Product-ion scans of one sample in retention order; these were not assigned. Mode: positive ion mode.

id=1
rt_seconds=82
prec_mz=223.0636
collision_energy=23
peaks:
73.0436(196)
78.0919(189)
97.9921(185)
180.9844(229)
202.0893(301)
223.0639(999)

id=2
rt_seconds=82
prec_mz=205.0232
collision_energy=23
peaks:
88.9783(151)
205.0232(999)

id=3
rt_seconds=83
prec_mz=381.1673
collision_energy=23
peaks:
68.0921(45)
126.1608(44)
143.1580(45)
202.0894(89)
298.3047(43)
299.0140(44)
381.1671(999)

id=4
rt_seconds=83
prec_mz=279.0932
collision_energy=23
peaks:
59.9464(53)
80.9479(84)
129.0218(51)
228.9649(102)
279.0930(999)

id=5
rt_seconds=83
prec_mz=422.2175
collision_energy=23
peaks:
52.9071(642)
87.0466(595)
161.0060(643)
190.8499(684)
202.0894(999)
223.0353(530)
296.7679(574)
321.7867(654)
378.1829(591)

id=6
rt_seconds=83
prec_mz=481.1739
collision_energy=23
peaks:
61.4085(768)
64.5904(904)
80.5639(705)
97.7931(871)
114.7362(734)
124.7314(709)
174.7231(765)
179.3888(736)
279.8500(999)
295.5191(896)
432.4304(835)

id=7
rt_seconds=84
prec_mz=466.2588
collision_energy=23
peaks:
50.9030(638)
71.8833(640)
82.9202(624)
228.9648(999)
286.2045(571)
381.1618(756)
387.7196(630)
413.7382(598)
424.6824(657)
424.7251(576)

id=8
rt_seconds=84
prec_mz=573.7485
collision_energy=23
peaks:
76.2180(793)
82.5343(838)
85.8952(868)
172.2419(788)
198.0786(999)

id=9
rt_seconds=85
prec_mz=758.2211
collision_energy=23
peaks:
149.0450(112)
167.0558(98)
202.0893(119)
221.0848(130)
225.0438(159)
228.9683(84)
239.0955(154)
281.0511(465)
295.1037(108)
299.0618(999)
339.0925(54)
341.0177(108)
355.0702(455)
359.0291(313)
415.0370(493)
429.0884(622)
503.1072(541)
572.8047(51)
579.2768(51)
637.4107(53)
729.1667(55)
753.0996(53)
758.2181(96)

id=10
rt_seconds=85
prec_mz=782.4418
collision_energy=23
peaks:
82.9447(38)
196.8655(68)
198.8624(91)
254.8237(152)
256.8208(276)
258.8173(103)
312.7822(76)
314.7789(190)
316.7762(113)
370.7402(85)
372.7379(269)
374.7349(240)
376.7324(62)
428.6998(152)
430.6961(730)
432.6932(999)
434.6898(276)
486.6598(51)
488.6547(393)
490.6518(648)
546.6132(240)
548.6104(734)
550.6074(363)
604.5720(68)
606.5692(262)
608.5652(235)
664.5273(58)
666.5242(103)

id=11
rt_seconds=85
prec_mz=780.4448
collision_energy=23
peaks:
82.9449(45)
196.8659(68)
198.8621(58)
202.0893(32)
228.9658(36)
254.8235(228)
256.8204(196)
258.8181(38)
312.7825(125)
314.7791(195)
316.7763(52)
370.7410(171)
372.7377(330)
374.7349(113)
428.6997(342)
430.6963(999)
432.6935(497)
486.6590(178)
488.6548(697)
490.6520(503)
544.6182(104)
546.6136(541)
548.6104(581)
604.5720(192)
606.5698(279)
662.5290(31)
664.5270(102)
780.4443(31)

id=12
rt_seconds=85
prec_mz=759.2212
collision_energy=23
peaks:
149.0446(164)
221.0847(180)
228.9666(216)
239.0953(253)
240.0942(126)
281.0504(571)
282.0519(316)
295.1025(157)
299.0616(999)
300.0626(507)
355.0699(428)
356.0706(298)
359.0279(276)
360.0287(217)
400.7214(123)
415.0372(303)
416.0368(384)
416.1339(145)
429.0879(474)
430.0910(557)
438.8158(112)
468.5653(110)
503.1082(302)
504.1085(490)
759.2205(156)

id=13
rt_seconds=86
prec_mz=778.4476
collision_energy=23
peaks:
82.9451(56)
138.9075(31)
196.8653(87)
198.8627(37)
254.8238(311)
256.8214(132)
276.1831(31)
312.7827(222)
314.7794(165)
370.7408(346)
372.7380(249)
428.7000(929)
430.6966(999)
486.6591(649)
488.6554(837)
544.6174(414)
546.6143(849)
559.5008(33)
602.5753(120)
604.5718(397)
624.4359(34)
627.4156(32)
660.5302(46)
662.5320(100)

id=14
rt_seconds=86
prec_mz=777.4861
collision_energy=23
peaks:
125.0142(209)
196.9008(257)
228.9652(418)
245.8286(206)
320.0775(219)
325.9462(227)
376.1814(223)
428.6994(875)
430.6970(999)
486.6588(538)
488.6553(407)
538.7555(252)
544.6151(371)
546.6161(900)
670.9946(243)

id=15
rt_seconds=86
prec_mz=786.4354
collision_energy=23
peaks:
82.9451(79)
198.8629(96)
200.8594(87)
254.8239(89)
256.8210(256)
258.8176(217)
314.7797(111)
316.7758(197)
318.7739(127)
372.7376(86)
374.7348(327)
376.7329(243)
430.6963(212)
432.6933(811)
434.6901(999)
436.6867(413)
438.6847(77)
488.6568(64)
490.6523(381)
548.6112(169)
550.6069(558)
552.6052(595)
554.6020(137)
608.5659(225)
610.5630(354)
612.5620(134)
668.5220(92)
670.5188(73)

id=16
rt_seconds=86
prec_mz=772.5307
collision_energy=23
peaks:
202.0891(960)
213.1163(530)
228.9607(999)
239.0951(763)
663.9113(539)
681.8413(645)

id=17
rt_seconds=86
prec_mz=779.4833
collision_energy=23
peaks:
83.9301(154)
196.8662(162)
202.0891(215)
228.9700(326)
254.8248(386)
256.8206(344)
312.7818(168)
314.7800(271)
370.7404(146)
372.7383(471)
428.6984(310)
430.6967(999)
432.6945(545)
486.6610(208)
488.6552(722)
490.6528(412)
546.6160(687)
548.6119(479)
568.3174(150)
606.5695(175)
732.8834(132)

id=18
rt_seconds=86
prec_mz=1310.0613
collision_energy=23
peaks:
285.1197(14)
286.1454(16)
321.8447(14)
653.4132(16)
666.5236(29)
668.5233(24)
670.5175(17)
724.4822(27)
726.4893(17)
778.4454(93)
780.4435(436)
782.4404(960)
784.4379(999)
786.4348(463)
786.5267(16)
788.4337(83)
900.3549(26)
956.3177(61)
958.3153(129)
960.3094(148)
962.3112(43)
1014.2794(19)
1016.2761(43)
1018.2742(39)
1020.2643(18)
1032.1063(16)
1188.4900(14)
1257.7311(15)

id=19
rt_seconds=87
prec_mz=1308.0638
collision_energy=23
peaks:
202.0893(18)
228.9605(17)
228.9722(15)
256.8215(15)
548.6100(11)
579.3382(11)
620.3917(11)
662.5320(19)
664.5275(45)
666.5236(42)
668.5222(22)
724.4824(13)
776.4489(10)
778.4461(162)
780.4435(684)
782.4402(999)
784.4373(748)
786.4334(148)
788.4331(14)
898.3600(11)
923.9880(11)
954.3209(31)
956.3154(124)
958.3139(172)
960.3074(79)
1014.2767(29)
1016.2689(49)
1018.2764(13)

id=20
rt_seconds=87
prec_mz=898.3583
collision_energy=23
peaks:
104.8667(185)
112.9005(171)
202.0893(276)
228.9730(291)
254.8243(339)
256.8212(379)
287.9276(178)
313.0193(176)
374.7366(233)
387.2305(196)
387.3914(172)
430.6976(481)
432.6935(631)
488.6556(388)
490.6535(404)
546.6152(553)
548.6108(999)
550.6103(470)
604.5723(252)
606.5714(535)
608.5665(275)
656.2436(181)
662.5265(278)
664.5253(280)
666.5231(323)
780.4379(261)
782.4431(546)
784.4376(247)

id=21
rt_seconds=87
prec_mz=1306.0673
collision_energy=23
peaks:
202.0893(18)
389.3345(11)
499.3943(11)
546.6145(20)
632.9528(10)
662.5317(33)
664.5286(41)
666.5256(32)
677.8462(11)
722.4865(20)
776.4494(42)
778.4467(400)
780.4437(999)
782.4410(888)
784.4384(274)
786.4348(29)
788.4287(25)
896.3510(18)
952.3289(17)
954.3202(81)
956.3168(186)
958.3139(91)
960.3151(13)
1012.2786(29)
1014.2815(54)
1016.2715(42)
1146.7404(14)
1265.4200(12)

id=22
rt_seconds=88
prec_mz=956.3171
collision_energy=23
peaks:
163.8089(65)
196.8650(69)
228.9684(159)
254.8240(153)
256.8209(104)
370.2603(63)
372.7380(145)
428.6999(161)
430.6964(354)
432.6940(243)
486.6604(103)
488.6554(289)
490.6521(225)
544.6193(116)
546.6147(653)
548.6104(753)
550.6061(316)
604.5731(340)
606.5686(493)
608.5652(167)
662.5309(359)
664.5279(999)
666.5240(540)
722.4865(207)
724.4827(176)
778.4482(88)
780.4439(250)
782.4398(418)

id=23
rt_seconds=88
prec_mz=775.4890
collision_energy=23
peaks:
90.0038(438)
125.0176(450)
228.9668(999)
350.6711(409)
363.1333(453)
428.6984(671)
445.0579(408)
544.6163(629)
550.3934(521)
574.8993(429)
695.6630(453)

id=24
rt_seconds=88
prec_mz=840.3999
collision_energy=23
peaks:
113.0251(169)
128.0187(192)
138.9072(218)
140.9035(221)
159.8260(172)
196.8659(177)
198.8624(243)
202.0893(368)
228.9703(300)
254.8245(464)
256.8209(269)
372.7384(292)
430.6970(297)
432.6951(254)
488.6545(239)
490.6531(422)
548.6129(451)
550.6059(364)
585.0025(178)
606.5723(229)
608.5685(325)
664.5242(248)
666.5264(278)
778.4478(335)
780.4404(627)
782.4445(999)
784.4387(815)
786.4232(245)

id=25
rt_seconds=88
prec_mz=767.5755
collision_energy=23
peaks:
98.9123(526)
172.0451(573)
228.9710(999)
325.2697(520)
611.2770(682)
623.0568(579)

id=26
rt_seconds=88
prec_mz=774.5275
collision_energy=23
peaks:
86.8676(545)
106.8922(450)
128.0871(459)
176.8239(524)
202.0892(999)
306.8531(500)
424.6835(501)
502.9745(528)

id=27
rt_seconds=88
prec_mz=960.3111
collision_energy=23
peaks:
179.9715(95)
228.9646(212)
258.8188(111)
374.7368(126)
430.6979(220)
432.6916(523)
434.6906(413)
481.2208(109)
490.6532(496)
532.6306(103)
546.6155(127)
548.6101(651)
550.6068(999)
552.6048(557)
606.5684(266)
608.5657(744)
610.5623(484)
612.5547(144)
664.5291(275)
666.5249(941)
668.5214(880)
670.5172(247)
724.4821(272)
726.4807(292)
728.4736(224)
782.4428(166)
784.4399(519)
786.4332(246)

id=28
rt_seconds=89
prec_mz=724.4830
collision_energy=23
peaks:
95.1088(92)
131.1461(108)
136.0902(95)
198.8628(121)
202.0892(189)
228.9643(367)
254.8238(643)
256.8207(999)
258.8184(419)
271.7842(130)
314.7805(154)
316.7754(132)
370.7397(195)
372.7374(638)
374.7352(690)
376.7307(257)
430.6978(413)
432.6932(586)
434.6902(144)
488.6546(160)
490.6523(514)
494.0304(112)

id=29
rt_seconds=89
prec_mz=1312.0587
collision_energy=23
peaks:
145.0484(18)
228.9655(22)
262.2630(16)
317.9566(16)
666.5238(28)
668.5229(33)
724.4829(20)
778.4481(65)
780.4439(213)
782.4410(652)
784.4376(999)
786.4345(759)
788.4310(281)
788.5161(22)
842.3941(19)
956.3143(22)
958.3152(82)
960.3107(159)
962.3097(143)
964.3049(22)
1016.2655(24)
1018.2712(36)
1020.2619(53)
1031.1434(20)

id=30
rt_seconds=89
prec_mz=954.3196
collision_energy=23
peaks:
202.0894(143)
221.1459(85)
254.8236(129)
314.7814(150)
326.9305(91)
349.6525(80)
372.8059(77)
424.8977(74)
428.7006(184)
430.6966(310)
432.6918(105)
486.6591(217)
488.6544(484)
490.6528(168)
544.6167(247)
546.6147(922)
548.6110(621)
556.6740(82)
604.5745(633)
606.5697(344)
660.5319(159)
662.5300(840)
664.5289(999)
720.4901(187)
722.4861(266)
778.4470(229)
780.4436(479)
785.1838(79)

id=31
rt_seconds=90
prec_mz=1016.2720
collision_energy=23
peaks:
129.1628(82)
138.9064(94)
215.1949(99)
228.9588(155)
228.9713(178)
256.8208(128)
342.1954(85)
430.6975(283)
432.6941(293)
434.6890(113)
488.6549(142)
494.4478(87)
546.6135(457)
548.6108(635)
550.6068(370)
606.5695(375)
608.5666(252)
662.5296(189)
664.5265(674)
666.5234(999)
668.5203(121)
722.4887(125)
724.4844(232)
780.4431(140)
782.4401(511)
784.4354(400)
859.9926(94)
965.3259(112)

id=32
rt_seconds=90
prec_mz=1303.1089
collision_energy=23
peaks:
196.8650(68)
420.7943(49)
776.4523(104)
778.4454(499)
780.4440(885)
782.4406(999)
784.4386(354)
786.4367(164)
857.5924(55)
954.3221(304)
956.3136(541)
958.3119(277)
960.3132(166)
987.2925(59)
988.2790(61)
1006.8941(51)
1012.2827(113)
1014.2758(187)
1016.2723(178)
1018.2722(86)
1046.4792(59)
1118.1903(61)
1201.4833(53)
1262.4088(57)

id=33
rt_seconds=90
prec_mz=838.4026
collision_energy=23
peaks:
92.9512(293)
133.0023(273)
192.2343(264)
192.8067(290)
196.8654(280)
207.2453(298)
228.9637(688)
254.8237(448)
256.8220(727)
271.0182(323)
333.9136(317)
427.7147(317)
430.6981(478)
488.6563(355)
490.6539(469)
546.6136(999)
548.6119(707)
732.8942(306)
778.4472(881)
780.4448(521)
782.4478(558)
800.5123(316)

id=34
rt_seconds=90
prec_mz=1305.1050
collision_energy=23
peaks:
196.8650(35)
202.0893(54)
216.8322(31)
228.9638(70)
254.8239(31)
393.8704(29)
666.5263(48)
778.4466(295)
780.4425(719)
782.4404(999)
784.4377(737)
786.3531(49)
786.4321(245)
788.4274(50)
954.3150(72)
956.3214(169)
958.3112(232)
960.3130(83)
962.3185(36)
1016.2776(32)
1087.3240(36)
1268.4713(38)

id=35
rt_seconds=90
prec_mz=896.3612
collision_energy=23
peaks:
112.9790(230)
120.8872(242)
148.1914(231)
208.9629(217)
216.9230(235)
228.9626(341)
343.8647(229)
430.6973(460)
488.6547(311)
490.6507(355)
546.6141(999)
548.6102(797)
604.5717(357)
606.5667(409)
778.4475(513)
780.4442(302)
782.4392(468)
823.7830(251)

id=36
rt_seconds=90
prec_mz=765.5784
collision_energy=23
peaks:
107.9670(999)
209.0439(851)
261.0629(978)
366.0719(960)

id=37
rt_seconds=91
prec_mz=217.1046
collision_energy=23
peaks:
63.9894(5)
80.9478(23)
90.9767(11)
155.0704(10)
217.1046(999)

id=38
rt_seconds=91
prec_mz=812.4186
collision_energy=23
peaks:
140.9034(185)
196.8658(205)
202.0893(284)
228.9635(568)
228.9765(164)
235.9396(175)
488.1877(174)
780.4428(412)
782.4421(999)
784.4403(770)
786.4335(283)

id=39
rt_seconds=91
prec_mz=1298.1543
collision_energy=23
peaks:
228.9681(163)
309.8153(52)
317.1143(51)
422.6544(57)
454.0886(56)
508.1130(67)
568.2874(59)
776.4429(150)
778.4454(252)
780.4433(705)
782.4413(999)
784.4383(679)
786.4370(220)
873.4530(62)
900.3510(77)
954.3167(100)
956.3144(173)
958.3146(124)
960.3044(78)
1118.1650(72)

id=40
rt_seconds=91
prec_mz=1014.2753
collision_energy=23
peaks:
134.9112(96)
138.9064(122)
256.8202(130)
296.9513(99)
326.8415(127)
395.9335(111)
430.6970(284)
432.6945(237)
488.6543(214)
490.6548(206)
546.6139(487)
548.6108(788)
550.6092(289)
604.5707(492)
606.5695(479)
608.5654(178)
662.5285(372)
664.5264(999)
666.5253(449)
722.4835(244)
778.4356(135)
780.4418(559)
782.4377(542)

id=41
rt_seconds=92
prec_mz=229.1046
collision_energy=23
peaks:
157.0839(8)
229.1045(999)

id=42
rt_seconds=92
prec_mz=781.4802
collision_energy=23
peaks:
103.0124(179)
114.8616(152)
202.0893(297)
228.9652(405)
254.8244(251)
256.8198(316)
314.7797(224)
372.7381(289)
374.7349(304)
428.7003(302)
430.6967(983)
432.6927(986)
434.6915(297)
488.6558(582)
490.6521(999)
546.6143(487)
548.6110(976)
550.6093(540)
606.5672(408)
608.5673(340)
668.0485(169)

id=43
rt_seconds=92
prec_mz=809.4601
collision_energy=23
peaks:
107.9543(164)
114.9253(174)
196.8655(191)
202.0892(296)
254.8237(320)
256.8209(368)
372.7401(220)
374.7347(291)
421.2276(177)
430.6955(457)
432.6927(799)
455.7202(166)
457.7171(308)
459.7141(416)
488.6548(388)
490.6523(999)
515.6746(322)
517.6721(280)
548.6114(497)
550.6070(552)
575.6292(226)
577.6277(171)
606.5707(175)
608.5635(202)
633.5937(215)
778.4485(265)
780.4448(532)
782.4404(410)

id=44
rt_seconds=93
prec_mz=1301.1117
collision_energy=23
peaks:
141.9361(54)
327.0898(55)
451.9297(54)
490.6529(54)
525.4266(60)
776.4498(74)
778.4446(635)
780.4433(999)
782.4410(985)
784.4366(414)
786.4350(204)
788.4323(102)
831.6164(55)
952.3202(123)
954.3196(160)
956.3193(187)
958.3093(122)
1038.3605(59)
1240.3845(60)

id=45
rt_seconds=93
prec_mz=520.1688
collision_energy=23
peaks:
73.9781(17)
78.0961(16)
89.0594(16)
126.8283(16)
133.0857(27)
177.1124(17)
203.0815(22)
203.1751(16)
369.7948(14)
503.3049(20)
520.1683(999)

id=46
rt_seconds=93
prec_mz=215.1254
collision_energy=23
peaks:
215.0714(13)
215.0888(55)
215.1250(999)

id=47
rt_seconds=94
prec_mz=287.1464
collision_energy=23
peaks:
215.1253(7)
287.1461(999)

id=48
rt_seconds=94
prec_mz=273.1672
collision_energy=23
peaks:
273.1306(54)
273.1671(999)

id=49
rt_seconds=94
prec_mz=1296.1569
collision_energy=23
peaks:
190.8373(86)
220.2127(87)
281.7426(91)
359.9409(100)
400.0718(88)
424.2597(97)
454.2243(98)
769.8208(97)
778.4493(514)
780.4439(999)
782.4396(720)
784.4387(458)
786.4357(232)
801.6456(93)
825.7534(111)
954.3225(199)
956.3197(311)
958.3158(165)
962.3094(124)
992.2841(87)
1014.2748(139)
1136.8599(118)
1175.7762(93)

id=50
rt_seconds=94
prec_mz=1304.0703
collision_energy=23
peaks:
203.0860(27)
228.9697(23)
278.0411(20)
278.0610(19)
526.8045(22)
662.5292(21)
664.5276(36)
666.5308(34)
720.4886(25)
776.4526(91)
778.4470(645)
780.4442(999)
782.4407(576)
784.4365(134)
786.4387(106)
788.4341(34)
882.6629(24)
952.3235(60)
954.3208(162)
956.3210(114)
960.2991(23)
1012.2780(34)
1014.2847(23)
1201.6520(27)

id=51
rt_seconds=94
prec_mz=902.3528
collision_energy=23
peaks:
169.7959(355)
228.9685(424)
261.8282(422)
340.3316(335)
401.2080(324)
402.9347(385)
432.6942(732)
492.7648(403)
548.6077(474)
550.6097(999)
552.6042(391)
608.5660(565)
666.5170(358)
691.4907(374)

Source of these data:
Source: Homo sapiens
Instrument: Thermo Orbitrap Exploris 240
Study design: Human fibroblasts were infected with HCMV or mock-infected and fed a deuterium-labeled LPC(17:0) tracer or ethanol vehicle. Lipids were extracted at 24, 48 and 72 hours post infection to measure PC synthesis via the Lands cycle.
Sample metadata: strain: HFF-hTERT fibroblasts; material: cultured fibroblast cells; treatment: HCMV infection (TB40/E-GFP); time: 72 hours post infection
Project: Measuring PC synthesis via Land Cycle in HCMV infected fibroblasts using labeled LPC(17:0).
